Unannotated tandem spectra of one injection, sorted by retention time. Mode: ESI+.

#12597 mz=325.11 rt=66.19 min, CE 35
268.147 100
269.284 45
288.983 7
307.222 20

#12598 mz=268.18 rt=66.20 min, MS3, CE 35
212.142 100
252.054 6

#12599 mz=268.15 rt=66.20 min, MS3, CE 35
212.136 100
252.140 7

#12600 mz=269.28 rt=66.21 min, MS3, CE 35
211.963 37
213.100 100
253.156 18

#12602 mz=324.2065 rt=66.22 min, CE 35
212.120 3
268.162 100

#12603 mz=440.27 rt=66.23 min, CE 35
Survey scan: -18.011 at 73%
137.023 14
169.014 17
201.171 21
338.155 32
347.265 19
350.196 22
353.240 24
359.092 71
366.029 22
379.405 21
391.174 100
404.804 83
422.232 56
431.285 23

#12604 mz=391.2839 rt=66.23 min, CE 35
123.105 39
152.980 23
166.977 65
179.049 22
193.214 26
262.171 30
278.028 79
280.010 48
302.187 40
327.395 26
333.943 82
343.369 89
357.033 100
374.684 50

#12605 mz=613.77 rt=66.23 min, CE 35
232.214 4
265.129 3
313.068 11
344.249 19
411.501 6
433.109 16
456.057 7
504.490 16
509.436 5
511.527 6
566.583 14
579.154 9
595.365 100

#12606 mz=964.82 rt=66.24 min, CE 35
684.190 36
783.213 21
814.208 8
815.120 14
860.248 55
903.799 10
946.910 100

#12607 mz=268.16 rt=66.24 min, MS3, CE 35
212.080 100
252.182 8

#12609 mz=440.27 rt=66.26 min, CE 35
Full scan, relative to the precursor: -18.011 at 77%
131.053 21
154.978 9
159.019 36
213.216 9
264.813 12
308.245 11
321.384 14
350.287 16
378.392 13
386.828 100
405.137 36
406.482 10
421.950 88
422.942 86

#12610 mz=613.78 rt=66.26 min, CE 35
282.189 29
414.228 49
415.895 36
443.049 63
479.801 43
483.336 100
522.321 66
525.361 33
547.517 53
583.190 83
588.579 24
591.960 35
595.231 60
596.580 46

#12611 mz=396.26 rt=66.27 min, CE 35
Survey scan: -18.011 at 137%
120.934 9
179.073 4
200.937 9
270.145 5
275.057 7
281.204 4
302.285 7
307.378 5
320.381 6
350.333 27
361.309 5
377.652 11
378.318 100

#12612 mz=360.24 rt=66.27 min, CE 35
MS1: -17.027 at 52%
135.085 11
209.143 9
211.236 11
227.191 10
230.937 12
289.360 18
293.235 25
311.268 48
324.668 46
325.284 21
329.231 32
341.304 20
342.256 100
343.027 38

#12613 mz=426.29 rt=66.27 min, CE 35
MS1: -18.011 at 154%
206.134 28
267.102 17
281.317 69
309.227 14
316.118 16
331.342 50
345.384 25
352.292 15
372.980 40
377.453 33
385.205 53
396.142 17
408.073 100
409.249 66

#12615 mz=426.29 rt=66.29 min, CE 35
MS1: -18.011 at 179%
155.158 10
177.060 21
260.841 14
268.962 9
309.297 20
337.980 16
345.231 21
363.141 6
375.135 9
391.090 33
408.126 49
409.287 100

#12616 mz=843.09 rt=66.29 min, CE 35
268.542 24
390.964 100
486.531 48

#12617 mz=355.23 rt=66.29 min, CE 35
171.073 4
173.031 4
197.025 5
211.211 5
220.874 4
237.253 4
274.188 8
295.130 8
311.289 5
313.806 45
319.144 5
331.701 4
337.308 100
338.183 4

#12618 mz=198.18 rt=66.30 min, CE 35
68.941 32
86.026 48
93.022 23
95.002 30
96.971 100
108.863 15
110.148 21
110.992 27
120.853 63
124.936 34
127.972 70
151.992 43
156.025 21
179.955 92

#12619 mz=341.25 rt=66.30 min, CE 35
134.857 3
188.882 4
231.193 3
251.076 5
267.326 6
281.341 3
305.173 3
306.713 4
323.345 100

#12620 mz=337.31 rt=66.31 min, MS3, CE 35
131.270 9
133.043 13
161.119 23
171.174 8
261.197 4
283.370 8
291.143 11
295.401 13
307.603 15
319.346 100

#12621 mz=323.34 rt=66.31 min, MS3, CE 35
141.085 12
148.997 31
167.480 10
180.912 10
183.169 21
185.089 11
195.299 11
226.931 33
245.239 13
268.964 40
287.256 14
303.427 19
304.827 24
305.459 100

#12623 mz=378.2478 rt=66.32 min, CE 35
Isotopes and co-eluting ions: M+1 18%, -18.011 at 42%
131.996 29
146.997 35
154.998 30
167.209 24
191.012 26
197.018 18
225.235 38
236.954 53
247.024 22
284.145 23
328.182 21
329.120 30
342.677 40
360.814 100

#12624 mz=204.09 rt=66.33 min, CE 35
95.925 12
97.023 3
113.969 42
125.990 41
126.948 5
138.003 19
144.024 97
144.917 4
149.976 7
155.991 29
162.033 4
167.985 100
174.059 3
186.120 59

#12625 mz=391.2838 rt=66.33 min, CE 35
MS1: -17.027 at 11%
144.994 37
149.917 33
155.102 17
164.984 19
167.999 20
179.092 7
254.157 14
279.262 12
289.041 18
302.080 10
343.036 100
357.016 47

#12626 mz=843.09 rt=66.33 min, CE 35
646.318 25
647.229 68
789.934 60
824.983 100

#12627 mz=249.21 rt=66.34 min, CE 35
100.935 17
114.963 48
116.987 16
156.120 4
173.037 100
174.872 24
189.126 28
191.137 14
194.887 4
203.060 9
207.164 10
219.057 5
221.245 10
231.098 82

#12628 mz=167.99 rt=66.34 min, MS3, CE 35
81.211 14
94.148 15
109.977 66
121.969 30
124.980 21
126.055 100
127.117 9
137.922 36
149.978 92

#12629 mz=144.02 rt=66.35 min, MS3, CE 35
84.012 6
125.971 100

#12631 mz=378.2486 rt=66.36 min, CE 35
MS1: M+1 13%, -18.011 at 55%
123.015 23
141.102 23
144.866 42
151.068 22
179.114 32
182.929 20
193.179 38
261.936 17
286.348 24
333.181 38
342.404 35
343.314 44
359.998 72
360.903 100

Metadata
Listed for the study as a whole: food metagenome, blank sample
Mass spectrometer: LTQ-FT (Thermo Fisher Scientific)
This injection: food: Lactic acid bacteria beverages; organism: food metagenome
Data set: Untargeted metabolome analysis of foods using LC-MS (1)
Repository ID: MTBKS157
